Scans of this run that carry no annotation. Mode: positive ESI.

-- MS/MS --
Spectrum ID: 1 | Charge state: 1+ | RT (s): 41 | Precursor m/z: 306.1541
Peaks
53.038 : 81
55.015 : 13
55.053 : 100
72.937 : 11
73.064 : 31
76.017 : 12
92.022 : 22
92.032 : 22
108.049 : 18
119.035 : 78
120.038 : 19
120.053 : 11
137.064 : 14
146.054 : 16

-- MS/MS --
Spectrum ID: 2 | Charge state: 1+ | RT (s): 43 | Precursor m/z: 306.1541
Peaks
53.037 : 18
55.035 : 20
55.053 : 82
56.963 : 24
72.933 : 21
73.066 : 23
77.035 : 17
79.976 : 14
92.021 : 27
114.008 : 15
119.033 : 100
120.041 : 27
136.062 : 46
144.082 : 15

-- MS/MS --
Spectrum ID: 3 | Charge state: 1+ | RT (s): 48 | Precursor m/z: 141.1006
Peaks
50.013 : 59
51.025 : 30
52.027 : 18
55.027 : 34
55.934 : 57
61.006 : 46
62.013 : 62
63.022 : 83
64.015 : 35
64.033 : 22
70.994 : 9
74.014 : 100
75.020 : 9
89.038 : 12

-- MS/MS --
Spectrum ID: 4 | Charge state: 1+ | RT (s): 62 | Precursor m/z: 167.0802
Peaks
50.005 : 25
51.012 : 33
53.027 : 56
54.022 : 100
62.000 : 30
63.010 : 39
67.025 : 33
79.024 : 28
80.034 : 50
81.029 : 22
87.002 : 27
94.038 : 35
107.037 : 16
114.021 : 21

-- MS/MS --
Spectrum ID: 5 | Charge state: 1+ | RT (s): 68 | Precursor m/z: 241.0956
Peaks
69.017 : 14
77.021 : 32
79.022 : 24
89.017 : 44
90.020 : 19
101.015 : 13
103.030 : 17
113.011 : 18
114.018 : 67
115.027 : 100
117.026 : 21
127.023 : 23
140.015 : 51
168.025 : 14

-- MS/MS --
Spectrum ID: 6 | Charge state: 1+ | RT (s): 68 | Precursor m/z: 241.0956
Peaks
65.025 : 21
77.023 : 32
79.023 : 10
89.024 : 10
91.035 : 11
113.015 : 19
114.022 : 33
115.032 : 100
116.034 : 19
127.028 : 27
128.025 : 17
140.022 : 25
141.028 : 14
154.034 : 33

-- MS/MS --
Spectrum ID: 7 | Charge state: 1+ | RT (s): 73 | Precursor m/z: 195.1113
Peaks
51.017 : 47
53.032 : 100
63.014 : 99
64.009 : 55
66.038 : 79
74.009 : 48
78.036 : 46
80.039 : 90
89.010 : 49
89.027 : 86
91.041 : 46
107.046 : 51
115.031 : 59
119.045 : 50

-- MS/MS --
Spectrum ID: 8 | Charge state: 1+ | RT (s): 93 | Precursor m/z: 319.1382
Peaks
51.008 : 12
52.004 : 5
64.001 : 21
68.946 : 4
77.018 : 5
78.013 : 43
90.011 : 4
91.004 : 38
94.037 : 4
105.017 : 100
106.020 : 7
118.009 : 52
132.021 : 14
132.999 : 6

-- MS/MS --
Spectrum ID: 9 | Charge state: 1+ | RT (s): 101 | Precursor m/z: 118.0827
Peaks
50.015 : 56
51.023 : 100
52.024 : 7
53.002 : 6
58.064 : 5
62.015 : 25
63.021 : 17
65.036 : 9
74.016 : 7
75.020 : 10
77.037 : 4

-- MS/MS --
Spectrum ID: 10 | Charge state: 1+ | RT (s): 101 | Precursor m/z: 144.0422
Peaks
50.001 : 25
51.009 : 29
60.991 : 8
61.998 : 23
63.006 : 100
64.000 : 10
64.011 : 7
65.020 : 18
73.996 : 6
75.001 : 11
85.991 : 9
89.015 : 17
90.014 : 4
91.025 : 6

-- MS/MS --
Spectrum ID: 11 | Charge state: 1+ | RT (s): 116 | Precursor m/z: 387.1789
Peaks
77.029 : 53
79.044 : 59
91.044 : 5
103.041 : 8
105.057 : 100
106.058 : 9

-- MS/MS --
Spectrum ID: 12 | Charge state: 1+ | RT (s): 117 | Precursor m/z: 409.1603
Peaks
58.029 : 60
69.063 : 99
73.017 : 73
79.048 : 58
81.060 : 41
85.028 : 100
91.046 : 54
95.020 : 48
118.053 : 47
121.089 : 53
154.042 : 59
199.032 : 72
214.054 : 44
339.037 : 43

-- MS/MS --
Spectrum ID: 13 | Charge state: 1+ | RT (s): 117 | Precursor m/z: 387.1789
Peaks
77.030 : 45
79.046 : 53
80.050 : 4
91.044 : 4
103.043 : 25
104.048 : 5
105.058 : 100
106.063 : 9

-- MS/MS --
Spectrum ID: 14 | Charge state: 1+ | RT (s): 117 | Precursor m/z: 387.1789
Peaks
77.029 : 27
79.045 : 40
103.042 : 10
104.044 : 6
105.058 : 100
106.062 : 10

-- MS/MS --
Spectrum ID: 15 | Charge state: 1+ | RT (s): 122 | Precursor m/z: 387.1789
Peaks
51.018 : 5
65.031 : 4
77.029 : 52
78.031 : 4
79.045 : 37
91.044 : 9
93.059 : 4
103.041 : 24
105.058 : 100
106.061 : 9

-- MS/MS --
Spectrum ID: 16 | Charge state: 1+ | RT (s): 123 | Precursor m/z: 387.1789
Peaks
77.029 : 29
79.045 : 31
91.043 : 13
103.043 : 12
105.058 : 100
106.061 : 6

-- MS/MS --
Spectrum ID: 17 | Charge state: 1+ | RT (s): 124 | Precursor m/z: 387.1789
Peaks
51.032 : 8
77.052 : 57
79.068 : 47
80.071 : 4
91.070 : 11
103.071 : 24
105.088 : 100
106.090 : 17

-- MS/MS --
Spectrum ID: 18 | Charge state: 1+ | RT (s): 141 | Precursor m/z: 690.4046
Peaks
128.032 : 54
193.054 : 27
211.067 : 57
227.097 : 52
227.109 : 30
241.042 : 37
345.210 : 36
373.206 : 46
391.219 : 91
392.225 : 27
416.207 : 29
432.239 : 44
460.241 : 27
478.248 : 100

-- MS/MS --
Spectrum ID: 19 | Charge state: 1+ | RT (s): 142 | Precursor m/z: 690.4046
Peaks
110.020 : 19
128.031 : 29
211.064 : 26
227.103 : 32
241.079 : 25
281.107 : 19
304.187 : 28
345.206 : 25
373.212 : 22
391.217 : 100
392.221 : 32
448.232 : 19
460.239 : 29
478.256 : 58

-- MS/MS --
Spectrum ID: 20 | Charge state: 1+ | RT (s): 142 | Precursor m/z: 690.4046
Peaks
127.043 : 22
128.030 : 100
211.068 : 30
227.097 : 31
241.041 : 23
340.186 : 32
345.211 : 56
373.207 : 26
391.220 : 81
392.217 : 28
432.242 : 43
460.240 : 24
478.247 : 63
479.252 : 36

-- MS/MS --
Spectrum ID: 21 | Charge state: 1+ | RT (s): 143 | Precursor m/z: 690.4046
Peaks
128.031 : 47
140.065 : 35
185.051 : 38
211.072 : 70
227.097 : 100
310.129 : 35
335.192 : 35
345.206 : 65
373.202 : 47
391.216 : 94
392.219 : 67
432.240 : 44
460.247 : 48
479.241 : 69

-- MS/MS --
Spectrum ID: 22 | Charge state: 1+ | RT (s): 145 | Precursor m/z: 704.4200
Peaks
110.019 : 14
128.030 : 52
211.066 : 33
241.047 : 21
241.113 : 21
345.211 : 31
361.212 : 13
373.207 : 15
391.216 : 100
392.219 : 20
430.228 : 17
432.243 : 16
478.249 : 45
479.250 : 17

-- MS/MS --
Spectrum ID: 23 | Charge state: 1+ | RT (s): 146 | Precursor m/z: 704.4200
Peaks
128.028 : 67
211.065 : 42
240.126 : 26
241.117 : 31
345.210 : 53
354.116 : 22
361.214 : 26
373.208 : 28
391.217 : 100
392.215 : 48
432.242 : 31
460.237 : 31
478.247 : 62
479.254 : 35

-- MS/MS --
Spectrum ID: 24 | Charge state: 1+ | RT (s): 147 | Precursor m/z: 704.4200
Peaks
69.068 : 31
110.020 : 26
128.031 : 65
211.067 : 74
215.056 : 28
241.116 : 37
286.175 : 23
345.207 : 30
361.206 : 32
373.212 : 27
391.218 : 100
392.219 : 36
432.250 : 36
478.244 : 70

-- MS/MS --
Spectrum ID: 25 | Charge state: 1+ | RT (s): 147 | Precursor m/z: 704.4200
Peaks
193.056 : 32
211.069 : 25
211.105 : 28
241.042 : 21
241.119 : 62
345.207 : 44
373.203 : 26
391.213 : 100
392.222 : 23
404.207 : 23
442.218 : 23
460.232 : 37
478.244 : 90
479.252 : 42

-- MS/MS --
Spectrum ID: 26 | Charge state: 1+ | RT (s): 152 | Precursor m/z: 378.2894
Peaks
55.054 : 33
92.047 : 12
93.057 : 33
94.059 : 6
107.059 : 26
119.059 : 17
166.063 : 5
167.071 : 100
168.079 : 54
169.086 : 6
183.090 : 21
184.098 : 63
185.100 : 9
195.090 : 12

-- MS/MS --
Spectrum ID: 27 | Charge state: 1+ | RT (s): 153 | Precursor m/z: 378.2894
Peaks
55.063 : 42
80.062 : 8
92.064 : 16
93.072 : 20
107.077 : 25
119.077 : 6
166.090 : 8
167.101 : 100
168.108 : 43
169.110 : 8
183.121 : 14
184.130 : 69
185.131 : 15
195.124 : 11

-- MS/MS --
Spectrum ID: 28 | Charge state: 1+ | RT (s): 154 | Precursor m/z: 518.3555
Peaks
55.063 : 62
69.085 : 12
83.098 : 8
86.109 : 100
93.085 : 15
133.107 : 58
153.092 : 39
157.113 : 56
166.190 : 36
180.089 : 43
199.096 : 42
447.058 : 4

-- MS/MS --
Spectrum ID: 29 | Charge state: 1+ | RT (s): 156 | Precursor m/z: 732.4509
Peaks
128.051 : 97
211.104 : 55
215.105 : 35
241.080 : 39
241.157 : 37
373.313 : 40
401.315 : 56
419.324 : 100
420.320 : 33
460.356 : 40
476.359 : 32
488.357 : 46
506.365 : 77
507.374 : 42

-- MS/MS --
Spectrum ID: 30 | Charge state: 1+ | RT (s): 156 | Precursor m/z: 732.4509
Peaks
93.054 : 21
110.037 : 23
128.051 : 44
215.095 : 26
241.124 : 22
241.149 : 32
306.186 : 30
324.209 : 25
354.188 : 21
419.321 : 100
420.313 : 32
488.349 : 33
506.367 : 51
507.367 : 35

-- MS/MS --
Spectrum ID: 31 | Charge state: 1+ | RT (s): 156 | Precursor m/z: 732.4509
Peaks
121.037 : 31
125.035 : 27
179.039 : 26
180.095 : 39
241.038 : 27
241.077 : 33
241.109 : 37
267.169 : 25
419.248 : 79
420.249 : 29
430.258 : 37
460.281 : 40
470.270 : 29
506.275 : 100

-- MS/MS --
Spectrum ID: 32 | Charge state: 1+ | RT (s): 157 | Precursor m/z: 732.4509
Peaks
128.027 : 76
151.051 : 38
241.116 : 33
306.138 : 32
345.213 : 37
354.154 : 36
373.238 : 40
401.241 : 47
419.252 : 75
430.256 : 46
460.273 : 59
488.268 : 52
506.279 : 100
507.281 : 35

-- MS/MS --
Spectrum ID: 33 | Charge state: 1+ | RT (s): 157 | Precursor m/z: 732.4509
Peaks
85.098 : 44
148.076 : 37
182.143 : 51
211.064 : 49
212.023 : 41
241.042 : 49
241.123 : 61
313.221 : 37
324.139 : 48
419.246 : 100
420.248 : 42
460.271 : 49
488.261 : 51
506.284 : 59

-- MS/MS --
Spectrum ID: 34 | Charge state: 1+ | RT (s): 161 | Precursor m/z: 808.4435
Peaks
227.096 : 23
236.191 : 24
253.146 : 19
266.112 : 18
322.128 : 20
373.205 : 69
374.207 : 35
414.240 : 20
416.213 : 25
430.228 : 20
442.224 : 50
460.236 : 100
461.244 : 41
559.305 : 35

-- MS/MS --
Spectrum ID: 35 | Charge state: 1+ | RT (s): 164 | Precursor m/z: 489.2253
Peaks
77.038 : 20
79.053 : 16
91.051 : 5
93.066 : 5
103.052 : 8
105.069 : 100
119.049 : 8

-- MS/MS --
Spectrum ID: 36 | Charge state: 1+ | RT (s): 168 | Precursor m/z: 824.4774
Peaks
193.055 : 14
197.051 : 15
375.220 : 69
376.219 : 26
388.209 : 18
400.252 : 17
416.240 : 29
418.223 : 19
432.243 : 18
444.240 : 33
462.252 : 100
463.249 : 33
575.341 : 19
576.342 : 18

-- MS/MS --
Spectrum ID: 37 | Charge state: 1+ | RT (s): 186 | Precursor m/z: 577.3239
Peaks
57.069 : 34
69.032 : 100
72.081 : 4
85.009 : 29
86.011 : 5
95.051 : 5
267.023 : 4

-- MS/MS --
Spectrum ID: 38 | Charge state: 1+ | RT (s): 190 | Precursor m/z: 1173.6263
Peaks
457.187 : 7
513.249 : 7
598.305 : 100
599.307 : 39
600.306 : 11

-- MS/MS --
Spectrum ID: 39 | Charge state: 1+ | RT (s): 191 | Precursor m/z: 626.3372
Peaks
105.069 : 38
106.072 : 12
114.090 : 100

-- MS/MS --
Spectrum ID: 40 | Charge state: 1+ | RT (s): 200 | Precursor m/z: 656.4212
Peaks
57.070 : 100
91.054 : 4
147.115 : 6
293.070 : 56
294.076 : 6
311.086 : 8
349.134 : 7
387.112 : 66
388.116 : 16
443.171 : 14
444.167 : 7

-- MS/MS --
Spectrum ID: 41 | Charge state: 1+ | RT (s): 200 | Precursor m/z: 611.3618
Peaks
57.069 : 100
58.072 : 6
77.038 : 18
105.067 : 5
147.112 : 5
215.021 : 6
217.037 : 6
233.032 : 6
275.059 : 11
293.068 : 65
294.074 : 9
311.082 : 8
387.111 : 16
388.108 : 6

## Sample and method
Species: Antarctic bacteria
MS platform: Agilent QTOF
Treatment: lipopolysaccharide (LPS)
Medium: M2
Data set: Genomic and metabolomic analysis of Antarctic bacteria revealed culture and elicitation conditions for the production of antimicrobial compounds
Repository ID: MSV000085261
